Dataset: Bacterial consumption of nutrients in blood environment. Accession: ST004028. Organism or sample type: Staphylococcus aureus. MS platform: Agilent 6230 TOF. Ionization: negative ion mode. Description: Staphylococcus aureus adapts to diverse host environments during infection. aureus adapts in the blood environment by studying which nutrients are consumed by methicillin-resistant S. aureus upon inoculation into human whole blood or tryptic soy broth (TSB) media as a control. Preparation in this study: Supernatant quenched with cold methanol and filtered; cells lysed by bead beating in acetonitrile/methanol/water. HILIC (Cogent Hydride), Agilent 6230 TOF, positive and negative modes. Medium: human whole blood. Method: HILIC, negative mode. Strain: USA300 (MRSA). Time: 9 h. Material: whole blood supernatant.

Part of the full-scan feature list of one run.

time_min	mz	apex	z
4.37	238.927	1.4e4	-
4.37	190.068	9.6e3	-
4.37	417.075	6.7e3	-
4.38	793.533	2.2e4	-
4.38	794.531	1.9e4	-
4.38	132.012	1.6e4	-
4.38	231.989	1.3e4	-
4.38	240.934	1.0e4	-
4.38	928.506	8.9e3	-
4.38	338.907	7.5e3	-
4.38	259.125	6.5e3	-
4.40	870.546	3.0e4	-
4.40	229.997	1.8e4	-
4.40	334.928	1.1e4	-
4.40	356.903	1.1e4	-
4.40	862.521	7.7e3	-
4.42	283.000	1.9e4	-
4.42	938.530	1.3e4	1
4.42	242.042	1.1e4	-
4.42	861.521	7.3e3	-
4.43	159.064	1.2e4	-
4.43	267.113	6.2e3	-
4.43	362.956	6.1e3	-
4.45	89.024	2.4e4	-
4.45	206.960	1.1e4	-
4.45	148.968	1.1e4	-
4.45	358.195	9.8e3	-
4.45	243.036	9.8e3	-
4.45	366.157	7.4e3	-
4.45	271.062	6.7e3	-
4.47	204.971	1.4e4	-
4.47	138.018	1.2e4	-
4.47	339.040	1.0e4	-
4.48	302.067	1.7e4	-
4.48	553.150	7.0e3	-
4.48	385.939	6.3e3	-
4.50	301.073	1.3e4	-
4.50	223.046	1.1e4	-
4.50	216.025	9.0e3	-
4.50	259.042	7.6e3	-
4.50	304.064	7.3e3	-
4.50	461.204	7.0e3	-
4.52	514.323	2.9e4	1
4.52	133.944	9.7e3	-
4.52	565.321	7.8e3	-
4.55	1094.474	1.6e4	1
4.55	1022.500	1.1e4	-
4.55	187.008	1.0e4	-
4.55	1138.436	9.0e3	1
4.55	189.003	7.7e3	-
4.55	461.212	7.3e3	-
4.55	101.967	6.5e3	-
4.57	234.994	2.3e4	-
4.57	238.930	1.4e4	-
4.57	1116.458	1.2e4	1
4.57	296.898	9.6e3	-
4.57	236.014	6.3e3	-
4.58	1037.988	8.8e3	-
4.58	162.955	7.2e3	-
4.58	337.927	6.9e3	-
4.60	243.032	1.0e4	-
4.60	380.083	8.0e3	-
4.60	362.959	6.5e3	-
4.60	369.096	6.3e3	-
4.62	186.003	1.5e4	-
4.62	124.978	1.1e4	-
4.62	217.023	1.0e4	-
4.62	99.971	9.8e3	-
4.62	338.919	8.3e3	-
4.62	188.999	7.6e3	-
4.62	309.995	7.6e3	-
4.62	118.928	6.4e3	-
4.62	173.031	5.9e3	-
4.63	854.573	1.4e4	1
4.63	229.999	1.2e4	-
4.63	432.894	8.1e3	-
4.63	426.183	6.2e3	-
4.65	224.043	1.0e4	-
4.65	137.001	8.1e3	-
4.67	270.054	1.2e4	-
4.67	830.584	1.2e4	-
4.67	147.972	9.1e3	-
4.67	872.557	7.6e3	-
4.68	204.968	1.6e4	-
4.68	226.049	6.4e3	-
4.70	254.960	2.7e4	1
4.70	276.926	2.6e4	-
4.70	334.932	2.1e4	1
4.70	297.017	1.4e4	-
4.70	104.954	1.2e4	-
4.70	332.925	7.8e3	-
4.72	360.987	2.2e4	-
4.72	350.925	1.9e4	-
4.73	252.018	1.4e4	-
4.73	805.572	8.2e3	-
4.73	338.923	7.6e3	-
4.73	831.591	7.1e3	-
4.73	300.928	5.8e3	-
4.75	519.162	6.8e3	-
4.77	517.256	6.3e3	-
4.77	341.054	6.2e3	-
4.78	804.568	2.2e4	-
4.78	847.193	1.9e4	1
4.78	293.043	1.5e4	-
4.78	763.189	1.5e4	-
4.78	759.149	1.2e4	-
4.78	837.165	1.1e4	-
4.78	761.147	7.8e3	-
4.78	146.922	7.1e3	-
4.78	915.180	6.5e3	-
4.78	831.176	6.5e3	-
4.78	379.153	6.1e3	-
4.78	733.201	6.0e3	-
4.78	853.156	6.0e3	-
4.78	839.162	5.9e3	-
4.80	769.177	2.4e4	1
4.80	728.209	1.6e4	1
4.80	133.935	8.0e3	-
4.80	219.003	6.3e3	-
4.82	279.073	1.5e4	-
4.82	440.119	1.4e4	-
4.85	263.069	2.3e4	-
4.85	267.010	2.1e4	-
4.85	318.115	1.3e4	-
4.85	299.048	9.9e3	-
4.85	117.018	7.0e3	-
4.85	343.100	6.7e3	-
4.85	541.140	6.4e3	-
4.85	373.102	6.0e3	-
4.85	267.115	5.9e3	-
4.87	256.942	1.3e4	-
4.87	378.102	7.3e3	-
4.87	189.992	6.8e3	-
4.87	424.096	5.8e3	-
4.88	348.077	8.8e3	-
4.88	187.009	8.5e3	-
4.88	373.913	6.1e3	-
4.90	426.187	1.3e4	-
4.90	364.099	1.2e4	-
4.90	308.098	1.2e4	-
4.90	539.138	1.1e4	-
4.90	198.922	1.0e4	-
4.90	90.130	8.7e3	-
4.90	192.032	8.2e3	-
4.90	268.018	7.7e3	-
4.90	215.922	6.7e3	-
4.90	379.147	6.4e3	-
4.92	326.120	1.3e4	-
4.92	285.054	9.7e3	-
4.92	401.111	8.5e3	-
4.92	349.088	7.9e3	-
4.92	333.069	7.9e3	-
4.92	348.072	7.3e3	-
4.92	394.108	7.3e3	-
4.92	102.998	6.4e3	-
4.93	121.943	1.3e4	-
4.93	124.977	1.2e4	-
4.93	343.105	9.8e3	-
4.93	287.952	7.7e3	-
4.93	255.043	7.7e3	-
4.93	286.137	6.8e3	-
4.95	372.905	3.2e4	-
4.95	362.101	2.6e4	1
4.95	217.014	2.1e4	-
4.95	461.211	1.6e4	-
4.95	133.992	1.2e4	-
4.95	306.027	9.9e3	-
4.95	218.036	9.1e3	-
4.95	401.116	8.4e3	-
4.95	259.126	7.8e3	-
4.95	157.975	7.0e3	-
4.95	190.066	5.9e3	-
4.97	762.473	3.1e4	1
4.97	266.078	2.7e4	-
4.97	314.100	2.4e4	-
4.97	293.937	2.1e4	-
4.97	281.027	2.0e4	-
4.97	280.101	2.0e4	-
4.97	231.022	1.5e4	-
4.97	737.452	1.4e4	1
4.97	239.057	1.3e4	-
4.97	225.015	1.2e4	-
4.97	488.228	1.1e4	-
4.97	512.271	9.3e3	-
4.97	383.124	9.3e3	-
4.97	245.111	8.6e3	-
4.97	342.999	6.2e3	-
4.97	439.226	6.2e3	-
4.97	1094.477	6.0e3	-
4.98	392.119	1.7e4	-
4.98	407.147	1.7e4	-
4.98	271.068	1.7e4	-
4.98	539.231	1.5e4	-
4.98	545.280	1.1e4	-
4.98	203.074	1.1e4	-
4.98	463.211	9.6e3	-
4.98	219.065	8.9e3	-
4.98	281.094	8.7e3	-
4.98	485.244	7.5e3	-
4.98	1049.719	7.1e3	-
4.98	315.093	6.5e3	-
5.00	275.087	2.9e4	-
5.00	425.238	2.3e4	-
5.00	273.066	1.8e4	-
5.00	180.063	1.6e4	-
5.00	379.159	8.2e3	-
5.02	220.958	2.8e4	-
5.02	224.950	2.7e4	-
5.02	293.042	1.9e4	-
5.02	265.045	1.5e4	-
5.02	175.046	1.2e4	-
5.02	263.997	9.9e3	-
5.02	629.380	9.6e3	1
5.02	118.925	8.9e3	-
5.02	288.064	8.5e3	-
5.02	259.049	7.2e3	-
5.02	229.120	6.6e3	-
5.03	262.055	2.4e4	-
5.03	170.944	2.2e4	-
5.03	316.041	2.1e4	-
5.03	246.027	2.1e4	-
5.03	218.961	2.1e4	-
5.03	339.061	1.7e4	-
5.03	103.976	1.3e4	-
5.03	153.974	1.3e4	-
5.03	118.050	1.1e4	-
5.03	351.056	8.6e3	-
5.03	172.948	8.1e3	-
5.03	250.045	7.6e3	-
5.03	266.932	7.0e3	-
5.05	301.069	2.3e4	-
5.05	160.954	2.2e4	-
5.05	677.543	2.2e4	1
5.05	295.052	2.1e4	-
5.05	154.973	1.8e4	-
5.05	517.255	1.4e4	-
5.05	194.050	1.4e4	-
5.05	238.931	1.2e4	-
5.05	202.969	1.1e4	-
5.05	864.560	1.0e4	-
5.05	865.539	1.0e4	1
5.05	356.075	9.1e3	-
5.05	459.219	8.6e3	-
5.05	407.049	8.3e3	-
5.05	282.059	8.2e3	-
5.07	143.981	3.0e4	-
5.07	403.262	2.6e4	-
5.07	164.070	2.5e4	-
5.07	230.015	1.5e4	-
5.07	126.055	1.4e4	-
5.07	365.134	1.2e4	-
5.07	254.028	1.1e4	-
5.07	579.381	1.0e4	-
5.07	452.016	1.0e4	-
5.07	608.377	1.0e4	-
5.07	624.411	9.7e3	1
5.07	1053.621	8.6e3	1
5.07	340.071	8.4e3	-
5.07	330.119	8.1e3	-
5.07	757.413	7.8e3	-
5.07	848.527	6.9e3	1
5.07	475.031	6.5e3	-
5.07	162.953	6.4e3	-
5.07	869.533	5.8e3	-
5.07	196.028	5.8e3	-
5.08	248.045	2.9e4	-
5.08	318.116	2.4e4	-
5.08	176.046	1.6e4	-
5.08	201.049	1.1e4	-
5.08	520.003	7.6e3	-
5.08	561.392	6.7e3	-
5.08	543.020	6.6e3	-
5.08	188.972	6.6e3	-
5.08	369.065	6.0e3	-
5.10	251.101	2.5e4	-
5.10	306.919	1.3e4	-
5.10	374.906	1.2e4	-
5.10	643.414	9.4e3	1
5.10	571.996	8.5e3	-
5.10	225.059	8.2e3	-
5.12	252.045	3.0e4	-
5.12	581.524	2.5e4	1
5.12	177.065	2.0e4	-
5.12	136.984	1.9e4	-
5.12	65.999	1.6e4	-
5.12	442.894	1.3e4	-
5.12	242.101	1.3e4	-
5.12	220.069	1.2e4	-
5.12	240.088	1.0e4	-
5.12	404.266	9.4e3	-
5.12	436.022	9.1e3	-
5.12	284.106	8.9e3	-
5.12	403.159	8.7e3	-
5.12	587.991	8.1e3	-
5.12	449.267	7.7e3	-
5.12	355.177	6.2e3	-
5.13	198.071	2.3e4	-
5.13	86.987	1.9e4	-
5.13	250.128	1.7e4	-
5.13	368.035	1.1e4	-
5.13	504.009	8.9e3	-
5.13	746.983	6.3e3	-
5.13	152.049	6.0e3	-
5.15	210.076	1.1e4	-
5.15	186.975	1.0e4	-
5.15	639.983	9.4e3	-
5.15	90.129	7.5e3	-
5.15	655.976	7.2e3	-
5.17	151.050	2.6e4	-
5.17	510.880	1.4e4	-
5.17	939.626	1.4e4	1
5.17	707.969	1.1e4	-
5.17	57.976	1.1e4	-
5.17	723.963	9.1e3	-
5.17	775.956	8.5e3	-
5.17	843.950	7.7e3	-
5.17	242.022	5.9e3	-
5.18	578.868	1.5e4	-
5.18	138.020	1.5e4	-
5.18	238.029	1.2e4	-
5.18	170.041	7.7e3	-
5.18	515.388	7.4e3	-
5.22	176.086	7.8e3	-
5.22	156.058	6.4e3	-
5.22	691.939	6.1e3	-
5.22	725.888	6.0e3	-
5.23	701.484	1.3e4	-
5.23	180.059	1.0e4	-
5.23	352.009	7.3e3	-
5.23	643.930	5.8e3	-
5.25	250.963	9.3e3	-
5.27	158.055	8.6e3	-
5.27	549.083	5.9e3	-
5.28	218.938	1.4e4	-
5.28	334.049	7.4e3	-
5.28	809.949	7.2e3	-
5.28	609.556	7.2e3	1
5.28	741.958	6.4e3	-
5.28	419.994	5.8e3	-
5.30	155.054	1.8e4	-
5.30	130.085	1.2e4	-
5.30	402.033	6.9e3	-
5.32	184.058	2.9e4	-
5.32	116.070	1.7e4	-
5.32	162.076	8.8e3	-
5.32	320.034	8.7e3	-
5.32	182.983	6.5e3	-
5.32	109.051	6.0e3	-
5.32	727.954	6.0e3	-
5.32	795.943	5.9e3	-
5.33	134.044	8.7e3	-
5.33	865.519	7.0e3	-
5.33	863.926	5.9e3	-
5.37	216.933	2.9e4	-
5.40	658.889	6.8e3	-
5.40	623.414	6.5e3	-
5.45	589.900	1.8e4	-
5.45	895.342	1.1e4	-
5.47	1031.817	6.5e3	-
5.48	154.974	1.3e4	-
5.48	1038.013	7.2e3	-
5.50	1098.801	2.3e4	-
5.52	453.925	1.2e4	-
5.53	1019.489	6.6e3	-
5.53	133.922	6.3e3	-
5.57	568.361	9.0e3	1
5.57	704.335	7.1e3	-
5.58	636.348	6.6e3	-
5.58	772.322	5.8e3	1
5.60	522.914	7.1e3	-
5.63	1087.476	8.0e3	-
5.67	929.335	1.1e4	-
5.67	554.903	8.3e3	-
5.67	454.927	6.3e3	-
5.68	827.355	1.1e4	2
5.68	1065.308	1.0e4	-
5.68	1042.144	7.3e3	-
5.70	793.862	1.5e4	-
5.73	1178.126	6.6e3	-
5.73	700.309	5.8e3	-
5.75	237.084	7.9e3	-
5.77	564.329	6.7e3	-
5.77	632.319	6.0e3	-
5.77	1022.772	5.9e3	-
5.78	339.230	1.8e4	1
5.78	812.279	1.4e4	1
5.78	1142.505	6.9e3	-
5.78	120.037	6.8e3	-
5.78	1074.518	6.4e3	2
5.80	676.304	1.8e4	1
5.80	744.291	1.7e4	1
5.80	218.946	1.6e4	-
5.80	948.252	1.3e4	1
5.80	1006.530	6.4e3	-
5.82	1084.225	1.2e4	1
5.82	1037.998	8.6e3	-
5.82	1040.523	6.2e3	2
5.82	170.943	5.8e3	-
5.82	145.974	5.8e3	-
5.83	540.329	2.4e4	1
